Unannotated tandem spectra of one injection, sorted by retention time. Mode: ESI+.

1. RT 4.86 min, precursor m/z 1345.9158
355.2610   1; 412.2827   2; 430.2931   40; 431.2966   13; 432.3008   3
448.3036   100; 449.3070   33; 450.3106   6; 895.6036   65; 896.6072   46
897.6095   17; 898.6119   4

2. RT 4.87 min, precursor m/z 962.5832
319.2402   2; 337.2499   13; 338.2549   4; 355.2601   16; 356.2635   3
412.2822   14; 413.2869   4; 414.2934   1; 430.2926   100; 431.2963   29
432.2997   5; 448.3037   69; 449.3073   20; 450.3105   3; 514.2852   1

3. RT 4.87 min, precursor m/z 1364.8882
430.2928   4; 431.2959   2; 448.3036   14; 449.3076   7; 450.3108   1
465.3300   6; 466.3327   3; 470.2856   100; 471.2888   29; 472.2929   5
690.9327   2; 691.4318   1; 895.6019   6; 896.6081   6; 897.6121   3
917.5844   13; 918.5890   8; 919.5904   2

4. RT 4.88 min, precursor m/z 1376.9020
430.2935   19; 431.2971   6; 432.3038   2; 448.3045   86; 449.3066   25
450.3102   5; 462.3172   6; 463.3246   2; 465.3331   2; 470.2853   8
471.2922   2; 478.3138   5; 479.3204   3; 480.3318   5; 484.3023   6
485.3082   2; 486.2619   2; 508.2865   2; 895.6022   100; 896.6069   63
897.6120   22; 898.6132   7; 909.6233   2; 925.6169   2; 927.6312   3
928.6270   2; 931.5981   2; 955.5884   2

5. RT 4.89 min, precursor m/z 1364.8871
428.3139   2; 429.3149   2; 430.2929   10; 431.2978   6; 432.3067   3
446.3228   2; 448.3040   29; 449.3079   17; 450.3102   4; 462.3205   2
464.3339   12; 465.3356   15; 466.3369   5; 470.2858   100; 471.2892   28
472.2952   6; 690.9305   3; 691.4337   3; 895.6031   10; 896.6076   13
897.6123   8; 898.6168   3; 911.6348   2; 912.6392   3; 913.6425   2
917.5848   13; 918.5900   7; 919.5953   3

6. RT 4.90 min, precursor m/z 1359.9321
428.3140   9; 429.3192   3; 430.2932   31; 431.2966   9; 432.3070   5
444.3086   4; 446.3242   8; 447.3279   3; 448.3038   100; 449.3076   28
450.3102   5; 462.3196   20; 463.3211   9; 464.3348   63; 465.3360   26
466.3388   5; 470.2862   22; 471.2912   3; 895.6044   61; 896.6072   34
897.6119   13; 898.6157   4; 909.6197   8; 910.6221   6; 911.6347   24
912.6390   14; 913.6420   5; 917.5858   4

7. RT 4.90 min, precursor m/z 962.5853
319.2427   5; 337.1958   2; 337.2485   17; 338.2543   3; 339.2609   2
355.1896   2; 355.2629   18; 356.2676   5; 412.2840   17; 413.2682   3
414.2961   4; 421.2458   2; 428.3156   7; 429.3124   2; 430.2940   100
431.2975   28; 432.3013   6; 433.3124   3; 444.3175   2; 446.3089   2
448.3059   56; 449.3054   16; 450.3162   4; 462.3138   3; 464.3317   5
470.2917   2; 514.2856   6; 515.3010   2

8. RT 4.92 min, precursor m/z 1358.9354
428.3139   9; 429.3183   2; 430.2935   34; 431.2966   10; 432.3055   5
444.3100   2; 446.3232   8; 447.3271   2; 448.3036   100; 449.3073   28
450.3112   5; 462.3192   13; 463.3174   9; 464.3344   62; 465.3355   24
466.3385   5; 470.2859   14; 471.2903   2; 895.6029   54; 896.6064   30
897.6114   11; 898.6167   3; 909.6206   5; 910.6205   4; 911.6342   18
912.6387   11; 913.6404   3; 917.5840   3

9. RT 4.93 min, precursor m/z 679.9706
319.2401   6; 321.2600   6; 337.2515   26; 338.2520   6; 339.2645   10
340.2701   3; 355.2613   27; 356.2667   6; 412.2831   17; 413.2887   5
414.2966   7; 426.3006   3; 428.3131   25; 429.3174   9; 430.2930   100
431.2950   30; 432.2998   7; 444.3078   26; 445.3123   8; 446.3228   8
448.3032   45; 449.3064   14; 462.3203   18; 463.3195   5; 464.3342   19
465.3383   6; 470.2845   21; 471.2896   5

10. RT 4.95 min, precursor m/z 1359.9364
412.2846   6; 430.2938   31; 431.2979   9; 444.3098   15; 445.3123   5
446.3201   3; 448.3038   100; 449.3069   32; 450.3099   6; 462.3195   61
463.3224   21; 464.3323   10; 465.3307   38; 466.3329   11; 470.2862   85
471.2896   13; 690.9305   7; 691.4321   6; 691.9326   3; 895.6041   52
896.6052   31; 897.6124   11; 898.6161   3; 909.6173   18; 910.6223   13
911.6271   6; 917.5872   11; 918.5902   4

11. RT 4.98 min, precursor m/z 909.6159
319.2419   3; 337.2517   14; 338.2566   3; 339.2667   3; 355.2613   13
356.2636   4; 412.2831   23; 413.2866   5; 428.3147   13; 429.3177   3
430.2932   100; 431.2956   24; 432.3011   3; 444.3088   17; 445.3124   5
446.2957   6; 446.3200   6; 448.3039   94; 449.3072   21; 460.3082   3
462.3203   15; 463.3213   6; 464.3337   11; 465.3310   10; 470.2868   49
471.2897   14; 472.2964   3; 895.6059   3

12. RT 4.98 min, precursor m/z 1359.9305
412.2835   6; 430.2936   26; 431.2979   8; 444.3102   2; 446.2939   2
448.3036   96; 449.3073   27; 450.3114   5; 462.3214   9; 463.3216   3
464.3360   10; 465.3309   45; 466.3346   13; 467.3367   2; 470.2857   100
471.2893   15; 690.9290   9; 691.4339   6; 691.9319   3; 895.6040   52
896.6053   32; 897.6123   10; 898.6162   2; 909.6238   2; 911.6243   3
917.5870   13; 918.5887   4; 933.5580   3

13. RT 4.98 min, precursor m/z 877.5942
145.0979   5; 158.0774   5; 159.1151   6; 161.1328   10; 199.1455   11
211.1461   3; 250.1401   3; 264.1622   4; 281.1587   3; 319.2423   17
320.2455   5; 332.2156   9; 333.2196   3; 337.2527   39; 338.2502   10
355.2639   24; 356.2699   4; 412.1926   4; 412.2823   100; 413.2859   36
414.3012   3; 417.2610   3; 430.2914   65; 431.2959   22; 432.3118   6
448.3053   23; 449.3109   9; 470.2900   6

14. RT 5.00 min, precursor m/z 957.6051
319.2324   9; 321.2173   10; 337.2525   16; 349.2112   8; 355.2628   17
396.2508   57; 397.2554   15; 406.2371   11; 412.2817   16; 414.2689   16
415.2627   6; 424.2463   69; 425.2463   15; 430.2932   100; 431.2973   21
432.2774   8; 442.2594   25; 448.3022   60; 449.3046   8; 456.2706   53
457.2748   20; 470.2868   6; 474.2814   17; 492.2940   29; 493.2930   8
514.2797   8; 562.3135   9; 563.3230   5

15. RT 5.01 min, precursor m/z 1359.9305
414.2984   26; 415.3022   8; 430.2933   24; 431.2954   7; 432.3086   46
433.3122   12; 448.3043   95; 449.3085   23; 450.3190   45; 451.3213   10
462.3179   10; 464.3315   15; 465.3325   41; 466.3348   10; 467.3443   4
470.2857   100; 471.2904   18; 472.3006   10; 690.9337   4; 895.6030   37
896.6073   23; 897.6179   26; 898.6204   11; 899.6352   7; 911.6373   4
917.5826   9; 918.5876   4; 919.5961   4

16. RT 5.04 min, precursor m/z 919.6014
158.0810   1; 201.1626   1; 321.2568   1; 339.2683   4; 340.2691   2
414.2978   81; 415.3018   30; 416.3047   5; 430.2904   3; 431.2981   2
432.3084   47; 433.3128   18; 434.3162   4; 448.3033   3; 449.3073   3
450.3180   20; 451.3235   6; 452.3271   1; 467.3442   1; 470.2855   80
471.2898   23; 472.3009   100; 473.3050   24; 474.3099   3; 488.2664   1
506.2766   1

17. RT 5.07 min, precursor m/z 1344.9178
412.2829   14; 413.2865   4; 414.2982   16; 415.3022   4; 430.2936   56
431.2968   17; 432.3081   25; 433.3125   7; 448.3040   100; 449.3077   30
450.3172   16; 451.3217   4; 879.6101   2; 895.6041   53; 896.6074   32
897.6141   21; 898.6203   9; 899.6264   3

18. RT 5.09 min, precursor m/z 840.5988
158.0799   3; 159.1150   2; 161.1304   1; 213.1629   1; 319.2408   6
320.2433   1; 337.2509   26; 338.2563   8; 339.2587   2; 355.2617   26
356.2665   6; 357.2735   1; 373.2783   1; 391.2492   1; 412.2820   36
413.2878   9; 414.2954   10; 415.3000   2; 430.2933   100; 431.2980   29
432.3013   6; 448.3039   35; 449.3071   10; 450.3081   2

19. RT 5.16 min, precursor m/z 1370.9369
414.2983   2; 430.2945   4; 432.3096   2; 444.3098   5; 445.3130   1
448.3042   10; 449.3070   3; 450.3151   1; 462.3192   100; 463.3227   28
464.3265   4; 465.3294   1; 470.2862   2; 909.6194   13; 910.6216   8
911.6292   4; 912.6365   1; 923.6353   5; 924.6364   3

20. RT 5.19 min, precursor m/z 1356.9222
412.2866   3; 414.2975   8; 415.3026   3; 430.2925   28; 431.2985   8
432.3083   10; 433.3092   3; 444.3103   4; 446.2899   2; 448.3041   80
449.3068   21; 450.3163   9; 451.3205   3; 462.3197   100; 463.3220   26
464.3295   7; 465.3315   13; 466.3345   4; 470.2863   18; 471.2942   5
895.6048   27; 896.6060   14; 897.6146   7; 898.6197   3; 909.6213   18
910.6242   11; 911.6245   6; 917.5912   2

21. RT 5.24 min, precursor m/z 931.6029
337.2282   3; 337.2550   5; 355.2606   5; 356.2713   1; 412.2851   5
413.2843   2; 414.3026   4; 430.2943   19; 431.2988   7; 432.3033   3
444.3119   4; 445.3102   2; 446.3211   2; 448.3043   10; 449.3095   5
450.3123   1; 462.3188   13; 463.3230   7; 464.3315   2; 470.2866   100
471.2910   26; 472.2967   8; 478.2595   1; 482.2901   2; 484.3004   44
485.3056   14; 486.3210   4; 504.2596   1

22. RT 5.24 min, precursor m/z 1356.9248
412.2849   5; 414.2985   8; 415.3003   2; 430.2939   27; 431.2971   8
432.3093   11; 433.3072   2; 444.3077   5; 446.3214   2; 448.3048   81
449.3063   21; 450.3129   8; 460.2991   2; 462.3185   100; 463.3246   29
464.3293   6; 465.3332   12; 470.2881   13; 471.2910   5; 484.2950   2
895.6069   24; 896.6066   14; 897.6207   8; 898.6196   3; 909.6199   16
910.6270   11; 911.6272   6; 912.6418   2

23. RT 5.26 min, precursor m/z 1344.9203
355.2692   1; 412.2804   2; 414.2971   12; 415.3002   3; 430.2936   36
431.2973   11; 432.3093   18; 433.3145   3; 448.3040   100; 449.3077   30
450.3171   13; 451.3232   3; 895.6050   38; 896.6078   24; 897.6185   15
898.6190   5; 899.6295   2

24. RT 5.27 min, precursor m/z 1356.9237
355.2579   2; 414.2972   10; 430.2929   29; 431.2985   8; 432.3105   11
433.3075   3; 444.3085   5; 446.3253   3; 448.3037   91; 449.3093   26
450.3190   10; 451.3205   2; 460.3052   4; 462.3195   100; 463.3228   30
464.3245   6; 465.3331   11; 466.3261   3; 470.2899   18; 471.2917   5
472.2927   2; 895.6084   25; 896.6044   13; 897.6214   8; 898.6167   3
909.6169   21; 910.6249   10; 911.6294   4

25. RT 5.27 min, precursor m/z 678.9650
229.1590   3; 319.2426   6; 320.2474   4; 337.2507   37; 338.2542   9
339.2676   4; 355.2605   41; 356.2676   10; 412.2829   25; 413.2848   5
414.2987   23; 415.2976   8; 426.3022   8; 428.3203   4; 430.1737   4
430.2941   100; 431.2958   26; 432.2965   6; 444.3121   26; 445.3106   8
446.3173   4; 448.3055   48; 449.3055   13; 450.3186   4; 462.3175   62
463.3228   23; 464.3328   4; 470.2915   17

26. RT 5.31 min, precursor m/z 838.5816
158.0801   1; 159.1158   1; 161.1314   1; 319.2411   5; 320.2431   1
321.2551   1; 337.2508   22; 338.2551   5; 339.2650   3; 355.2611   25
356.2644   6; 373.2715   3; 412.2832   18; 413.2856   5; 414.2974   18
415.3014   4; 430.2932   100; 431.2969   28; 432.3013   7; 448.3036   44
449.3069   12; 450.3116   3

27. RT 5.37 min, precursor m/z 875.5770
217.1544   2; 292.1920   3; 317.2208   1; 335.2351   5; 336.2396   2
337.2490   4; 353.2475   11; 354.2516   2; 355.2611   2; 369.2778   3
370.2523   2; 370.2830   3; 387.2895   2; 410.2677   4; 412.2495   1
412.2826   4; 414.2898   2; 415.3042   1; 428.2776   100; 429.2810   27
430.2895   12; 431.2939   3; 432.3098   2; 448.3034   4; 449.3129   2
470.2840   7; 471.2883   2; 484.2966   3

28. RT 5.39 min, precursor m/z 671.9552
158.0805   1; 159.1163   2; 161.1318   1; 201.1678   1; 211.1441   1
229.1609   1; 241.1556   1; 264.1533   1; 319.2390   6; 320.2467   2
321.2543   1; 337.2507   24; 338.2569   6; 339.2672   3; 355.2604   26
356.2639   6; 373.2691   2; 412.2818   18; 413.2845   5; 414.2986   12
415.2995   3; 428.3151   1; 430.2927   100; 431.2979   28; 432.3006   6
448.3035   41; 449.3073   13; 450.3082   2

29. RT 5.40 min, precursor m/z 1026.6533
132.1023   8; 337.2372   9; 349.2899   6; 355.2649   15; 367.2979   43
368.3056   15; 383.3280   7; 385.3086   85; 386.3100   23; 399.3235   5
403.3209   73; 404.3176   16; 412.2833   15; 414.3049   10; 415.2908   5
428.3029   8; 430.2938   100; 431.2964   23; 432.2997   9; 448.3035   79
449.2490   4; 449.3113   25; 450.3172   5; 462.3134   5; 470.2929   9
559.2651   4; 577.3636   8; 578.3710   4

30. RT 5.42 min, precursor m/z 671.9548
158.0779   1; 159.1142   2; 161.1346   1; 211.1490   1; 213.1616   1
229.1601   2; 241.1582   1; 309.2616   1; 319.2402   6; 320.2363   1
337.2510   24; 338.2552   6; 339.2607   3; 355.2624   25; 356.2627   6
373.2733   2; 412.2841   19; 413.2849   6; 414.2974   11; 415.3040   3
428.3057   1; 430.2939   100; 431.2966   28; 432.3004   5; 448.3052   45
449.3056   12; 450.3120   2; 470.2760   1

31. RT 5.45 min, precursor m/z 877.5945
159.1145   3; 161.1303   3; 213.1628   3; 319.2380   7; 320.2426   2
323.2715   3; 337.2506   32; 338.2565   4; 341.2814   11; 353.2475   4
355.2634   24; 356.2670   4; 395.2971   3; 412.2844   38; 413.2862   12
414.2956   9; 415.3089   2; 428.2742   28; 429.2759   6; 430.2934   100
431.2968   17; 432.3023   3; 434.3228   28; 448.3020   31; 449.3075   6
470.2916   8; 472.3417   5; 488.3362   3

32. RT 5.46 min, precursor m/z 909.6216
319.2427   5; 337.2483   22; 338.2546   7; 355.2617   26; 356.2691   6
385.2714   5; 412.2856   16; 414.2992   9; 426.2965   7; 428.2823   9
428.3128   12; 429.2888   4; 430.2925   100; 431.2950   23; 444.3094   35
445.3084   10; 446.2972   6; 446.3168   6; 448.3050   88; 449.3083   19
460.3029   27; 461.3085   11; 462.3180   95; 463.3224   30; 464.3294   7
465.3305   6; 470.2868   32; 471.2930   10

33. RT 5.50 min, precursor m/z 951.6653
132.1000   41; 133.1037   4; 337.2527   9; 355.2628   12; 414.2960   5
430.2933   32; 431.2986   12; 432.3054   4; 440.3490   5; 444.3127   5
448.3064   27; 449.3065   7; 452.3137   4; 458.3616   8; 462.3192   6
468.3454   10; 470.2905   15; 470.3242   17; 471.3221   7; 472.3339   5
486.3570   62; 487.3604   22; 488.3390   27; 489.3367   6; 490.3476   4
504.3673   100; 505.3708   32; 506.3744   5

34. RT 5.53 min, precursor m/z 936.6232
319.2410   4; 337.2519   15; 338.2553   6; 339.2645   3; 355.2615   20
356.2619   5; 412.2832   16; 413.2853   4; 414.3008   12; 430.2930   100
431.2968   29; 432.3016   7; 448.3044   50; 449.3085   14; 450.3130   4
452.3130   5; 470.2953   19; 470.3145   19; 471.3010   6; 472.3391   6
473.3430   2; 484.3016   11; 485.3054   7; 486.2684   2; 486.3150   3
488.3372   9; 489.3422   3; 490.3478   3

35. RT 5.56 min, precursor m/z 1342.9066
412.2831   3; 414.3004   5; 415.3092   1; 430.1985   1; 430.2927   34
431.2974   11; 432.3065   5; 433.3167   1; 448.3047   100; 449.3083   27
450.3146   6; 451.3159   1; 470.2861   3; 471.2973   1; 895.3824   2
895.6042   38; 896.4194   1; 896.6098   21; 897.5126   1; 897.6138   9
898.6190   3

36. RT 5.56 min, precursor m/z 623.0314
121.0629   5; 125.9908   6; 133.0822   5; 165.0901   37; 204.9769   5
209.1172   5; 289.9422   5; 315.1776   11; 329.9607   6; 331.9540   14
351.9617   9; 353.9539   6; 393.9682   21; 395.9687   5; 413.9724   15
415.9747   15; 449.2843   98; 450.2851   18; 455.9865   20; 457.9832   6
475.9886   24; 477.9897   49; 478.9889   5; 539.8691   4; 540.0062   100
541.0100   13; 558.0145   40; 623.0328   95

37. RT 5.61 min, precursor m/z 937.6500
118.0844   5; 319.2413   3; 337.2516   10; 338.2547   3; 355.2623   14
356.2643   4; 373.2716   1; 412.2823   14; 413.2864   4; 414.2929   2
430.2932   100; 431.2971   28; 432.2992   4; 448.3043   53; 449.3079   16
450.3102   2; 470.2883   2; 472.3371   4; 473.3401   1; 490.3499   65
491.3545   18; 492.3588   3; 512.3346   1

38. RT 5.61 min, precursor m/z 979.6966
118.0841   7; 161.1322   1; 319.2406   3; 323.2942   1; 337.2481   13
338.2556   3; 355.2617   17; 356.2635   5; 373.2711   1; 412.2840   16
413.2829   4; 414.2915   1; 430.2937   100; 431.2981   26; 432.3016   4
448.3052   44; 449.3100   12; 450.3142   2; 470.2851   4; 471.3067   1
472.3414   3; 487.2933   1; 490.3507   43; 491.2604   1; 491.3550   14
492.3578   3; 512.3290   4; 513.3308   2

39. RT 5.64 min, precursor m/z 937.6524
118.0871   3; 319.2429   4; 337.2498   17; 338.2542   3; 355.2636   16
356.2641   5; 387.2935   3; 412.2846   14; 414.2981   6; 430.2935   100
431.2992   30; 432.3016   5; 448.3041   52; 449.3058   16; 450.3190   3
454.3304   3; 470.2942   13; 471.2924   6; 472.3021   3; 472.3341   6
481.2932   2; 487.2800   2; 488.3362   2; 490.3521   31; 491.3525   8
492.2633   4; 492.3647   3; 512.3404   3

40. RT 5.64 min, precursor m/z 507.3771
145.0997   13; 147.1173   11; 151.1097   9; 159.1136   13; 161.1312   14
163.1148   9; 179.1080   9; 203.1419   10; 209.1292   20; 211.1465   23
213.1605   18; 227.1407   10; 229.1565   10; 253.1896   12; 269.1903   9
309.2570   11; 319.2443   31; 320.2393   11; 337.2487   100; 338.2541   20
339.2621   10; 355.2627   56; 356.2233   9; 356.2659   17; 412.2873   21
430.2885   53; 431.2923   16; 448.2941   9

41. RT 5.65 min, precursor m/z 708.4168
120.0427   60; 121.0446   13; 121.0625   21; 133.0851   40; 138.0520   39
148.0010   10; 165.0875   37; 177.1122   12; 184.0751   21; 209.1177   33
233.1890   45; 277.2170   67; 319.2419   14; 321.2437   11; 337.2512   43
355.2541   31; 356.2663   18; 403.2339   42; 412.2716   14; 414.2901   11
430.2941   93; 431.2827   18; 441.3205   18; 448.2999   28; 470.2867   100
471.2918   25; 515.3614   51; 537.3359   16

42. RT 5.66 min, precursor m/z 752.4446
121.0612   19; 131.0722   9; 133.0855   84; 147.0783   9; 165.0891   44
177.1084   50; 209.1172   23; 221.1362   17; 233.1883   61; 255.1598   9
259.1958   11; 277.2130   100; 278.2184   25; 303.1826   9; 315.1782   9
321.2375   16; 337.2532   10; 355.2630   13; 359.2059   13; 430.2955   19
431.2948   12; 447.2583   31; 448.2625   15; 470.2823   9; 559.3876   71
560.3817   20; 581.3692   34; 752.4357   17

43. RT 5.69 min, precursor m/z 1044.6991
141.0148   7; 203.1765   10; 215.1788   9; 257.2246   8; 337.2498   7
355.2625   10; 367.3340   100; 368.3366   27; 383.3261   8; 385.3455   86
386.3491   27; 387.3543   6; 403.3557   7; 412.2842   7; 414.3022   7
428.2798   12; 430.2931   82; 431.2969   22; 432.3014   5; 448.3023   89
449.3079   26; 450.3120   6; 470.2839   5; 543.3657   33; 544.3702   11
561.3763   42; 562.3763   14; 619.3796   7

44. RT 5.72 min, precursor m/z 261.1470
117.0698   2; 133.0622   2; 137.0527   2; 147.1150   2; 149.0605   12
162.0584   2; 166.0347   5; 166.0610   22; 167.0727   4; 168.0173   3
177.0550   6; 186.0154   2; 189.0580   5; 190.0640   7; 190.9587   2
191.0713   4; 195.0312   6; 195.0643   37; 196.0669   7; 199.1104   2
199.1464   3; 205.0870   4; 207.0563   6; 218.0861   3; 225.1290   2
227.1228   3; 246.9923   3; 261.1487   100

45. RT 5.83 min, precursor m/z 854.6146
158.0801   1; 319.2411   4; 320.2433   1; 337.2515   20; 338.2556   6
339.2656   2; 355.2611   20; 356.2654   6; 371.2925   5; 372.3009   1
373.2714   1; 412.2835   16; 413.2862   4; 414.2979   13; 415.3017   3
429.2951   1; 430.2935   100; 431.2970   28; 432.3025   6; 448.3037   45
449.3076   12; 450.3132   2; 470.2848   2; 504.2604   1; 522.2742   2

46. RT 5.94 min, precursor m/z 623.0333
120.0423   21; 125.9892   5; 138.0537   10; 151.0736   54; 175.0723   12
187.1502   6; 217.0848   8; 289.9443   10; 290.9175   5; 329.9507   6
331.9548   16; 351.9619   7; 373.9640   6; 393.9685   22; 413.9801   15
415.9720   17; 437.3053   9; 443.3284   9; 444.3398   10; 455.9913   24
457.9745   5; 475.9945   19; 477.9903   38; 539.9134   9; 540.0052   100
541.0001   10; 558.0157   34; 623.0305   93

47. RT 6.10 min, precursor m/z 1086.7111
165.0899   100; 166.0930   9; 275.2713   1; 293.2816   1; 337.2520   2
355.2624   3; 412.2852   2; 414.3007   3; 427.3563   4; 428.3608   1
430.2935   22; 431.2976   6; 432.3068   2; 445.3661   32; 446.3689   10
447.3766   1; 448.3051   18; 449.3091   6

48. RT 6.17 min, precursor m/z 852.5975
103.0371   3; 158.0804   1; 233.1884   2; 277.2155   5; 319.2394   5
321.2457   2; 337.2512   25; 338.2550   7; 339.2635   3; 355.2615   25
356.2638   7; 369.2787   2; 373.2745   2; 387.2867   3; 412.2840   18
413.2847   5; 414.2978   15; 415.3037   4; 427.2812   8; 428.2833   2
430.2931   100; 431.2972   28; 432.3020   6; 448.3037   38; 449.3078   10
450.3136   2; 470.2861   9; 471.2895   3

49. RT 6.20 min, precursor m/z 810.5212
103.0369   59; 131.0688   10; 133.0852   16; 147.0655   22; 163.0934   9
165.0911   19; 175.0955   13; 177.1113   12; 184.0724   16; 191.0919   20
209.1183   9; 233.1901   52; 234.1938   11; 235.1193   15; 277.2159   70
278.2171   14; 319.2356   9; 321.2439   11; 337.2502   60; 338.2541   17
355.2626   86; 356.2642   24; 369.2773   78; 370.2809   21; 387.2884   100
388.2930   26; 405.2986   12; 810.5233   40

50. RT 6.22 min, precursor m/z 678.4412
103.0378   100; 121.0648   25; 133.0851   20; 135.0785   12; 147.0642   46
149.1340   13; 163.1098   14; 165.0901   36; 175.0976   22; 177.0901   13
177.1144   19; 184.0688   17; 191.1041   19; 209.1218   17; 233.1889   80
235.1208   26; 259.2039   15; 277.1755   21; 277.2127   93; 278.2192   15
337.2489   26; 355.2622   33; 387.2829   18; 427.2797   13; 430.2963   19
470.2791   21; 486.2418   13; 678.4465   24

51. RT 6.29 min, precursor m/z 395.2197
135.0979   4; 147.1148   3; 159.1156   5; 165.1236   3; 172.1267   4
175.0699   24; 175.1527   3; 176.0542   3; 176.0806   3; 179.0861   3
184.0646   3; 197.0775   3; 199.1098   4; 216.0979   4; 217.0839   4
218.0911   100; 219.0508   3; 219.0989   46; 245.1589   3; 257.1355   3
259.1536   3; 309.1552   4; 309.2908   3; 339.1515   4; 353.2020   3
355.2158   3; 367.2262   5; 377.2153   8

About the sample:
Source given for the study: animalia
Instrument: maXis
Preparation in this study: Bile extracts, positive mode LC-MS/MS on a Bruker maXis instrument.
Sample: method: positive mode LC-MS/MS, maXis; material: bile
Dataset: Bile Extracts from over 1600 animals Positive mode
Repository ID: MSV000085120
